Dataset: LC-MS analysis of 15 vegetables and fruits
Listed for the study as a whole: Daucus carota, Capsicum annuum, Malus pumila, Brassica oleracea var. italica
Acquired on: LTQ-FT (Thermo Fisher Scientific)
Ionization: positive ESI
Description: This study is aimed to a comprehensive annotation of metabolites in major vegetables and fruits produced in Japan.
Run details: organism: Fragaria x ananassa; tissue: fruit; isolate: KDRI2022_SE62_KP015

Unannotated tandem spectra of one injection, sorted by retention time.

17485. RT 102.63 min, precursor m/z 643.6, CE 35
       mass  norm. int.
-----------------------
      274.7          10
      308.1          10
      311.2          10
      327.7          13
      335.4          72
      336.4          95
      337.3          34
      423.3          10
      429.1          10
      507.7          17
      522.8          22
      579.2          26
      580.9          15
      598.5          10
      599.7          11
      609.0          28
      626.5         100
      627.4          86

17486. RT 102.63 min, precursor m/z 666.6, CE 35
       mass  norm. int.
-----------------------
      309.3          10
      310.4          34
      336.2          10
      389.3          10
      390.2          12
      407.0          10
      407.9           8
      415.2           9
      466.5          10
      543.5           8
      556.2          10
      573.4           8
      587.4           9
      622.9          59
      633.2          32
      649.7         100
      650.6          81
      651.4          18

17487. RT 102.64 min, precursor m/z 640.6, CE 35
       mass  norm. int.
-----------------------
      247.2           6
      282.3         100
      308.3          10
      309.2           8
      369.3           9
      371.3          10
      372.3           7
      387.3           8
      388.5           8
      389.3          24
      390.3          13
      406.3           5
      407.0          16
      407.9           9
      594.7          97
      611.4           9
      621.6          46
      622.6          31

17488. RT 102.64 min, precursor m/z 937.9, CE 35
       mass  norm. int.
-----------------------
      417.2         100
      419.7           8
      431.0          26
      431.7           5
      432.8           9
      435.3          18
      449.2          15
      472.3           7
      685.6          23
      724.5           7
      918.7           5
      920.1          10

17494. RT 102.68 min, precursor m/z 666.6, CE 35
       mass  norm. int.
-----------------------
      334.5           6
      498.2           5
      647.7         100
      648.7          50

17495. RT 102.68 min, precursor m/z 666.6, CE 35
       mass  norm. int.
-----------------------
      389.4           5
      648.7         100
      649.6          50

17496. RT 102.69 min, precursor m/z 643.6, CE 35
       mass  norm. int.
-----------------------
      282.2           6
      283.4           8
      301.2          21
      327.3          17
      335.3         100
      336.4          31
      337.4           7
      403.5           9
      429.2           6
      434.4          15
      494.4           9
      515.4           6
      527.6           8
      597.5          15
      615.4           6
      625.1          37
      626.0          55
      643.5           8

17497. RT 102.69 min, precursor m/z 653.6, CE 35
       mass  norm. int.
-----------------------
      201.0          29
      215.1          19
      219.0          13
      229.2          13
      233.2          15
      313.1          10
      327.3          13
      333.2          19
      355.4          17
      359.1           9
      369.2          15
      371.3          18
      373.2          13
      383.3         100
      389.2          23
      401.1          34
      634.9          66
      635.7          66

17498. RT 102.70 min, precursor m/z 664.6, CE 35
       mass  norm. int.
-----------------------
      334.5           5
      552.4           5
      608.4          12
      646.7         100

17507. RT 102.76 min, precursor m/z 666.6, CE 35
       mass  norm. int.
-----------------------
      334.4           6
      647.7         100
      648.8          64

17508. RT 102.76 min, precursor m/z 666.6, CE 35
       mass  norm. int.
-----------------------
      335.5           6
      337.1           7
      389.2          22
      498.5           6
      499.3           5
      607.5           5
      647.8           6
      648.7         100
      649.6          79

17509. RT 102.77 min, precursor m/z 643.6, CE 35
       mass  norm. int.
-----------------------
      283.2           7
      301.1          20
      308.3          10
      327.4          11
      335.4         100
      336.4          17
      434.2          13
      492.5           7
      520.0           6
      527.4          11
      550.9           5
      567.3           6
      583.6          10
      589.5           6
      597.7          14
      625.5          39
      626.3          34
      643.4           7

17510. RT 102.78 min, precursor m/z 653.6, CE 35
       mass  norm. int.
-----------------------
      201.1          27
      215.0          17
      218.9          12
      229.0          13
      327.2          10
      331.3          10
      333.2          16
      341.2          12
      355.4          15
      369.2          16
      371.1          18
      383.4         100
      389.4          20
      401.1          41
      406.9          14
      578.6          11
      634.9          36
      635.7          54

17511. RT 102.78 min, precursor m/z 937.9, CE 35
       mass  norm. int.
-----------------------
      417.1         100
      418.1          31
      431.1          54
      432.1          10
      433.2           5
      435.2          18
      436.2          12
      449.1          16
      458.4          10
      669.1           6
      685.5          12
      686.7           6

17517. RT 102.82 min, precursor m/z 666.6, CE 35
       mass  norm. int.
-----------------------
      498.4           8
      610.3           6
      647.7         100
      648.8          68

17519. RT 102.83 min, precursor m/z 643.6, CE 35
       mass  norm. int.
-----------------------
      191.1           8
      282.1          19
      285.3           8
      327.1          10
      331.3           8
      335.4         100
      336.5          30
      434.3           8
      527.3          17
      543.4          12
      562.0          10
      572.6          13
      597.6          13
      607.4          18
      614.3           9
      624.8           9
      625.6          78
      626.4          26

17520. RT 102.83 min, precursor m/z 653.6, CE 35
       mass  norm. int.
-----------------------
      191.0           7
      201.0          17
      215.1          16
      219.0           8
      229.3           7
      327.4           8
      333.1          13
      341.3           8
      355.3          21
      369.2          12
      371.2           8
      383.3         100
      384.3          25
      389.4          20
      401.1          31
      406.9          11
      635.6          18
      636.6          24

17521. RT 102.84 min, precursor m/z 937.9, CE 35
       mass  norm. int.
-----------------------
      387.3           5
      417.2         100
      418.3          29
      429.2           6
      431.0          40
      432.0           6
      433.1           8
      434.3          14
      435.4          23
      436.3           5
      449.2           8
      458.2          12
      472.3           5
      603.5           8
      685.5           9
      686.6          18
      920.7          10
      921.3           7

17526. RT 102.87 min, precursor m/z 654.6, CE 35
       mass  norm. int.
-----------------------
      190.9           9
      201.0          24
      215.1          21
      218.9          12
      327.3           8
      333.2          10
      341.3          10
      355.4          19
      356.2           8
      369.3          17
      383.3         100
      384.3          31
      389.2          18
      401.2          38
      402.2           8
      407.0          13
      635.7          17
      636.6          23

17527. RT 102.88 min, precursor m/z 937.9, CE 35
       mass  norm. int.
-----------------------
      417.2         100
      418.3          22
      431.1          34
      432.3           8
      433.2           5
      434.4           4
      435.2          11
      436.3           6
      449.3           6
      458.3           6
      625.6           4
      669.3          13
      685.5          10
      686.6           8
      920.7          11
      929.5           7

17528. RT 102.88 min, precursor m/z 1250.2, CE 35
       mass  norm. int.
-----------------------
      743.5          16
      981.6          22
      995.6          54
     1233.8         100

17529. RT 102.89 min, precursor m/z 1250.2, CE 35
       mass  norm. int.
-----------------------
      538.7           4
      543.3           4
      729.8           5
      743.4          16
      745.8          10
      761.1           4
      766.0           7
      981.6          36
      995.8          74
      997.4          11
      998.9           6
      999.5          13
     1013.8           7
     1015.2           6
     1175.4           8
     1233.4          77
     1234.0         100
     1249.8          14

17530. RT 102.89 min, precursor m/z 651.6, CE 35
       mass  norm. int.
-----------------------
      330.3          12
      351.4           5
      369.3           9
      396.4           4
      577.7          21
      595.2          14
      632.7         100
      633.7          63
      634.7           4

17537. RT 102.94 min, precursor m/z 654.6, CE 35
       mass  norm. int.
-----------------------
      201.0          23
      202.0           9
      215.0          15
      219.1          12
      233.0          13
      271.1           8
      333.2          16
      341.1           7
      355.4          22
      369.2          14
      371.4           8
      383.3         100
      384.3          35
      389.3          19
      401.2          41
      406.9          10
      635.6          16
      636.6          14

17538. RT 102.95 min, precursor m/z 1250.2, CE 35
       mass  norm. int.
-----------------------
      743.5          12
      981.6          26
      995.7          49
     1013.5           5
     1233.9         100

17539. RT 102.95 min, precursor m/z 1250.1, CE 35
       mass  norm. int.
-----------------------
      661.5           5
      729.6           8
      743.4          17
      937.7          16
      981.5          32
      995.5          36
      997.9           6
     1013.2           4
     1014.4           7
     1220.9           4
     1233.9         100
     1234.5          10
     1249.9          22

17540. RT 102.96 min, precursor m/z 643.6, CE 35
       mass  norm. int.
-----------------------
      327.4           9
      335.5          28
      337.3          22
      413.0          11
      421.4           9
      445.3          12
      463.5          31
      519.4           8
      524.2           9
      529.1          11
      575.4           8
      585.6          10
      591.4          18
      601.7           9
      603.7          10
      609.9          26
      627.5         100
      628.6          26

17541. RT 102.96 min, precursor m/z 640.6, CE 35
       mass  norm. int.
-----------------------
      282.2          60
      283.3          53
      333.5          11
      334.4           6
      335.3           9
      389.3           6
      390.3          14
      391.3          18
      407.0           5
      408.0           7
      594.8          29
      595.7         100
      605.3           5
      622.4          10
      623.7          25

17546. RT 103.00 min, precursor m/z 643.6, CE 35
       mass  norm. int.
-----------------------
      327.3          24
      335.3          69
      336.4         100
      356.2          13
      415.1          15
      459.0          21
      460.2          13
      491.3          13
      523.0          19
      533.4          12
      545.6          18
      575.6          13
      586.9          11
      588.8          15
      591.2          23
      609.4          15
      626.5          98
      627.4          84

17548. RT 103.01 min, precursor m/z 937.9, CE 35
       mass  norm. int.
-----------------------
      373.4           5
      414.6           5
      417.1          53
      431.2          31
      433.2           8
      435.2          10
      445.1           5
      458.2           5
      625.5         100
      642.7          29
      643.7           4
      669.2           6
      685.5          18
      864.0           7
      877.7           4
      922.0           4

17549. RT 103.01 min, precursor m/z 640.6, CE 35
       mass  norm. int.
-----------------------
      247.1           4
      265.2           8
      282.3         100
      333.3           6
      369.3           6
      386.8           4
      389.4          14
      390.4          13
      407.1          13
      407.9           6
      594.7          94
      621.5          11
      622.4          22

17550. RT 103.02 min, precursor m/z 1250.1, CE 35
       mass  norm. int.
-----------------------
      743.5          17
      937.7           6
      981.6          24
      995.7          57
     1013.2           6
     1233.9         100

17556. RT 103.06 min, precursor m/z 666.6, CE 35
       mass  norm. int.
-----------------------
      238.6          14
      259.3          10
      310.4          43
      369.4           9
      390.3          14
      406.9          21
      416.2           9
      419.4          10
      465.3          17
      574.6          12
      605.4          19
      622.5          65
      623.4          10
      632.5          23
      640.7          11
      649.7          29
      650.7         100
      651.4          16

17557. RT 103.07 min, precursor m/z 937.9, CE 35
       mass  norm. int.
-----------------------
      371.3           5
      417.1          47
      429.5           4
      431.0          21
      433.1          10
      435.1           6
      458.0           4
      625.5         100
      642.0          11
      643.0          35
      685.5           5
      863.9          14
      919.0           5
      937.8           5

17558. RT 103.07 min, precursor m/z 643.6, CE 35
       mass  norm. int.
-----------------------
      182.1          11
      225.0          24
      327.3          13
      335.6          50
      336.5          80
      337.6          17
      393.5          16
      514.6          22
      523.0          20
      529.0          13
      532.4          19
      559.2          17
      570.4          12
      584.8          13
      598.5          24
      609.4          42
      626.5         100
      627.4          51

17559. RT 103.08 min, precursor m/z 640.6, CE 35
       mass  norm. int.
-----------------------
      247.2          11
      265.2           8
      282.2         100
      333.4           4
      369.4           6
      371.1           5
      372.3           6
      389.3          19
      390.3           9
      406.8          12
      408.1           4
      594.7          98
      605.6           5
      621.5          12
      622.5          19

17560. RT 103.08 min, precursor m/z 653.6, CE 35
       mass  norm. int.
-----------------------
      191.0          11
      201.1          15
      202.1          27
      203.1          13
      215.1          11
      219.0          11
      333.2          11
      356.3          15
      383.3          49
      384.3          74
      385.3          24
      389.2          19
      390.3          17
      401.1          15
      402.3          27
      403.3          19
      408.0          11
      637.5         100

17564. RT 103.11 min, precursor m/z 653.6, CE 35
       mass  norm. int.
-----------------------
      191.1           7
      201.0          18
      205.1           9
      215.1          20
      229.1          10
      233.2           8
      243.1           7
      323.4           9
      327.3           9
      341.4          11
      355.4          17
      369.1          18
      371.2          18
      383.3         100
      389.4          18
      401.3          33
      634.8          18
      635.6          51

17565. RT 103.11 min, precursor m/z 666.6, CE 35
       mass  norm. int.
-----------------------
      282.3          23
      310.4          60
      389.3          20
      390.5          17
      418.2          19
      435.7          11
      446.2          11
      475.7          14
      495.5          16
      500.4          17
      529.8          12
      587.6          17
      608.5          11
      622.5         100
      632.6          12
      649.7          43
      650.5          60
      651.4          21

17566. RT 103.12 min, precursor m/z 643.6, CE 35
       mass  norm. int.
-----------------------
      265.1           6
      281.2           7
      283.2           6
      303.2           6
      308.4          14
      327.3          10
      335.2          38
      336.3          38
      337.5           9
      340.3           8
      419.4           7
      523.3          21
      566.2           9
      570.3           7
      581.5          17
      583.4           9
      609.2           9
      626.8         100

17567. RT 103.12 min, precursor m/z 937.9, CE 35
       mass  norm. int.
-----------------------
      373.1           9
      417.2          54
      429.4           9
      431.1          26
      433.3           4
      435.1          13
      447.1           6
      449.2           8
      458.2           7
      625.5         100
      642.9          44
      665.8           4
      685.5          14
      863.7           7
      875.9           6
      877.8           6
      884.1           4

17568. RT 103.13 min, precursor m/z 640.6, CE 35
       mass  norm. int.
-----------------------
      191.0           5
      247.3           8
      265.2          10
      282.3          89
      327.3           5
      333.3           8
      369.1           5
      387.3           7
      388.6           5
      389.3          22
      390.3           7
      406.3           5
      407.1          15
      407.9           9
      594.6         100
      621.5          14
      622.5          22
      623.4           4

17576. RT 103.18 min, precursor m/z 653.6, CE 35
       mass  norm. int.
-----------------------
      187.1          13
      189.1           8
      191.0          10
      200.9          26
      204.9           9
      215.1          16
      219.1          15
      313.2          13
      333.3           9
      341.3          10
      355.3          18
      369.3          16
      383.3         100
      389.3          18
      401.3          35
      406.8          12
      634.8          35
      635.6          50

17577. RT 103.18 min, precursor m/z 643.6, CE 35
       mass  norm. int.
-----------------------
      283.4           7
      288.3           6
      308.4           4
      309.3           7
      335.5         100
      336.5          23
      337.4           4
      375.4           5
      409.9           7
      523.6           5
      537.6           5
      569.6           5
      597.5          11
      599.4           5
      607.7           5
      625.1          23
      625.8          20
      643.5           5

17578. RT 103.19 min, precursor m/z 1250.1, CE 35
       mass  norm. int.
-----------------------
      478.1           7
      729.4           8
      743.5          35
      744.7          10
      745.7           9
      808.7           6
      913.7          11
      937.7          21
      945.3          10
      979.0           7
      981.5          74
      995.6          67
      996.2           5
      997.6          10
     1013.6          14
     1205.9           5
     1233.9         100
     1249.8          12

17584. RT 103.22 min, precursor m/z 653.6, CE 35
       mass  norm. int.
-----------------------
      191.0           9
      201.1          20
      205.0           6
      215.2          12
      218.9          10
      229.2           8
      327.3           7
      341.3           7
      355.4          17
      369.3          12
      371.3           6
      373.1           9
      383.4         100
      389.3          21
      401.2          32
      406.8           9
      634.8          40
      635.7          38

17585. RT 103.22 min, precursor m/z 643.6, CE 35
       mass  norm. int.
-----------------------
      193.2           8
      283.3           9
      284.5           8
      335.5          81
      336.5          30
      337.7           8
      411.3           8
      455.1          14
      515.4           9
      520.4           9
      549.8           9
      573.2          12
      596.5          11
      597.5          11
      607.5          14
      625.5         100
      626.4          23
      643.6          10

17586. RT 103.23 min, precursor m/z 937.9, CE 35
       mass  norm. int.
-----------------------
      300.9           6
      417.1         100
      418.2          29
      431.1          50
      432.2          10
      433.3           9
      434.5          12
      435.1          25
      436.2          13
      449.0          25
      485.2           6
      625.4          30
      626.5          13
      643.3          19
      669.4           7
      685.9          16
      919.8           9
      921.0          10

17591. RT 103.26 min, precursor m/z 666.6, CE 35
       mass  norm. int.
-----------------------
      337.3          10
      372.5           9
      389.4          16
      406.4          10
      407.1           9
      415.4           9
      417.2          12
      469.4           7
      499.3          11
      611.4          13
      618.9           9
      621.8          10
      625.3           8
      631.7          10
      636.4           7
      649.0          62
      649.7         100
      651.6          14

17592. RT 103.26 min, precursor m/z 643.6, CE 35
       mass  norm. int.
-----------------------
      283.4          25
      286.9          13
      291.3          11
      335.5         100
      336.5          57
      337.9          13
      395.5          13
      433.0          17
      434.3          16
      529.5          11
      554.8          11
      565.5          12
      585.7          10
      597.7          19
      607.6          12
      625.4          94
      626.3          10
      643.6          26

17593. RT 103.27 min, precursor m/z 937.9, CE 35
       mass  norm. int.
-----------------------
      417.2         100
      418.3          36
      431.1          61
      432.2           8
      433.1           5
      435.0          24
      436.1           5
      448.9          12
      472.6           5
      625.6          13
      626.7           8
      670.7           5
      685.8          12
      838.1          11
      864.5           5
      906.2           4
      920.5           9
      921.2           7

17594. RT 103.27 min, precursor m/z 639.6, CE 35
       mass  norm. int.
-----------------------
      187.1           5
      189.0           5
      201.0           4
      204.9           8
      249.1           8
      369.2          23
      371.4          22
      373.3           5
      387.3          15
      389.3          73
      404.6           5
      406.9          57
      429.8          11
      535.1           7
      583.3           4
      593.0           5
      594.1           5
      621.4         100

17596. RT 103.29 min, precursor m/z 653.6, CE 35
       mass  norm. int.
-----------------------
      201.0          22
      215.0          25
      219.0          14
      233.0          12
      333.3          10
      341.3          13
      355.3          17
      369.4          15
      371.4           8
      383.3         100
      384.3          26
      389.4          18
      400.9           8
      401.5          22
      402.5           9
      406.9          10
      635.8          19
      636.6          13

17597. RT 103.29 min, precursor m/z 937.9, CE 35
       mass  norm. int.
-----------------------
      359.2           4
      417.1         100
      418.2          18
      431.1          64
      432.0          21
      433.1           5
      435.1          18
      448.8          13
      449.5           9
      450.3           4
      458.2          11
      625.6           4
      667.5           5
      669.3          10
      685.6          18
      686.6          15
      921.2           4

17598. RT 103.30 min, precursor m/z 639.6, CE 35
       mass  norm. int.
-----------------------
      233.2           4
      253.0           7
      331.1           6
      341.1           5
      369.3          18
      371.3          17
      387.1           8
      389.3         100
      406.3          19
      407.0          37
      576.5           5
      579.0           4
      582.6           5
      603.3           7
      607.6           5
      620.8          17
      621.5          65
      622.5           5

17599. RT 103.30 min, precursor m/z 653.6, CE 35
       mass  norm. int.
-----------------------
      201.1          20
      202.1          15
      215.0          16
      216.0          19
      219.1          13
      355.2          15
      356.3          18
      370.4          14
      383.3          68
      384.3         100
      385.3          24
      389.4          24
      390.3          26
      402.4          26
      403.5          15
      407.3          22
      636.5          16
      637.5          56

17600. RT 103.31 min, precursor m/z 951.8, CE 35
       mass  norm. int.
-----------------------
      431.2           7
      620.8           4
      697.5           5
      701.4           7
      933.7           6
      935.3           6
      935.9         100

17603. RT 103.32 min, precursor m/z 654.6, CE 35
       mass  norm. int.
-----------------------
      187.0          13
      190.9          12
      201.1          27
      204.9          10
      215.0          29
      219.0          12
      233.0          11
      313.1          10
      317.1          10
      333.2          12
      341.3          14
      355.3          22
      383.3         100
      384.3          43
      401.1          29
      402.3          12
      635.6          17
      636.5          20

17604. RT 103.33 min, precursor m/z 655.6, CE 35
       mass  norm. int.
-----------------------
      201.0          18
      219.0          18
      234.1          13
      341.4          13
      356.2          13
      369.4          16
      370.5          17
      371.3          16
      383.4          64
      384.3         100
      385.4          67
      389.3          36
      390.2          29
      401.2          30
      402.2          32
      407.0          17
      637.1          39
      637.7          55

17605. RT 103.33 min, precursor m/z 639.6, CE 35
       mass  norm. int.
-----------------------
      186.7           8
      205.0           8
      253.3           6
      308.9           7
      369.3          26
      371.3          19
      373.1           6
      387.2          34
      388.8          33
      389.5         100
      406.9          76
      561.9           7
      579.3           7
      594.0           9
      611.5           6
      620.6          11
      621.5          94
      639.6           6

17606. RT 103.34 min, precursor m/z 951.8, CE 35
       mass  norm. int.
-----------------------
      431.1           5
      697.6           5
      701.4           8
      935.8         100
      936.5           5

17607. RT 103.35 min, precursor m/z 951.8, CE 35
       mass  norm. int.
-----------------------
      432.4          11
      684.8           4
      698.4           5
      699.5           5
      702.4           6
      908.3           4
      935.8          18
      936.8          88
      937.9         100

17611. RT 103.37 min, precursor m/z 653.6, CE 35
       mass  norm. int.
-----------------------
      201.0          35
      215.0          26
      219.0          11
      229.2           8
      257.1          10
      333.3          10
      355.3          22
      369.3          24
      371.2          10
      383.3         100
      384.3          30
      389.3          30
      390.3          11
      401.0          36
      401.8          10
      406.9          10
      635.6          13
      636.7          24

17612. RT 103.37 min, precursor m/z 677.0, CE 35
       mass  norm. int.
-----------------------
      233.1           7
      283.4          12
      365.4           8
      450.9          35
      531.1          12
      542.6           9
      575.2          10
      595.1          13
      613.4          12
      616.6          10
      618.1          14
      618.8           8
      621.1          25
      632.0          13
      640.5          43
      649.2          10
      658.5         100
      659.6          68

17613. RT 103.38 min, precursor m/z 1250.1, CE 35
       mass  norm. int.
-----------------------
      743.6          14
      981.6          24
      995.7          53
     1013.4           6
     1233.8         100

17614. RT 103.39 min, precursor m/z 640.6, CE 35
       mass  norm. int.
-----------------------
      239.2           4
      247.2           5
      282.3          69
      283.4          40
      333.4           5
      335.5          12
      371.3           5
      385.2           5
      388.2           5
      389.5           6
      390.2          16
      391.3          11
      509.7           4
      567.3           4
      594.5           9
      595.7         100
      622.9           9
      623.7          17

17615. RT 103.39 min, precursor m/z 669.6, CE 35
       mass  norm. int.
-----------------------
      275.2           8
      283.2           9
      310.3          90
      311.3          71
      337.7           6
      339.2          10
      371.4          10
      391.2           6
      407.9           8
      567.4           7
      595.5           7
      599.0           9
      609.3           6
      622.8          27
      623.7         100
      633.4          19
      651.0          33
      651.8          22

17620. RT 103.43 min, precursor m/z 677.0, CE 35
       mass  norm. int.
-----------------------
      249.3           8
      278.5           9
      283.1           7
      321.2           7
      393.0           7
      434.5           7
      451.0          21
      518.6           9
      574.6           7
      602.7          12
      616.1           6
      621.4          15
      640.1           7
      641.4          24
      645.5           8
      648.4           7
      658.6         100
      659.6           7

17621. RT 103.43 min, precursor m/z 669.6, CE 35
       mass  norm. int.
-----------------------
      237.1           7
      268.1           6
      275.4          10
      293.3           9
      310.2         100
      311.3          43
      389.3           6
      431.5           6
      467.4          10
      591.6           6
      606.2           9
      609.5           6
      610.6           8
      620.2           7
      622.7          25
      623.6          87
      650.6          32
      651.5          45

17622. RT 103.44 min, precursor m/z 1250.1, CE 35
       mass  norm. int.
-----------------------
      743.5          15
      981.6          23
      995.2           4
      995.8          51
     1013.4           7
     1233.9         100

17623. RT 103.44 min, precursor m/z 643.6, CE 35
       mass  norm. int.
-----------------------
      246.1          10
      336.4          28
      337.3          15
      365.7           9
      460.6          14
      463.4          27
      524.0          12
      529.3          12
      565.2          11
      583.5          10
      585.5          21
      587.6           8
      596.1           7
      603.5          21
      609.6          31
      618.6          13
      627.4         100
      628.3          18

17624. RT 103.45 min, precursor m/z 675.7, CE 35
       mass  norm. int.
-----------------------
      223.2           4
      242.0           5
      368.2           4
      395.2           5
      403.1           4
      438.5           8
      503.5           6
      545.2           7
      557.3           6
      615.6          14
      617.6           8
      629.5           5
      632.9           6
      637.4           7
      639.5          36
      657.6         100
      658.6           9

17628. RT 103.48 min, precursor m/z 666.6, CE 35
       mass  norm. int.
-----------------------
      275.5           9
      310.3         100
      622.8          79
      649.6           7
      650.6          17

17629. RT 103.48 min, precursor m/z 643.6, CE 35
       mass  norm. int.
-----------------------
      333.9          26
      335.3          99
      336.6          63
      337.6          35
      342.0          18
      372.3          20
      414.8          20
      433.3          25
      523.0          60
      595.2          37
      598.9          49
      600.4          19
      608.6          29
      626.0          58
      626.6          55
      627.3         100
      628.4          30
      643.7          24
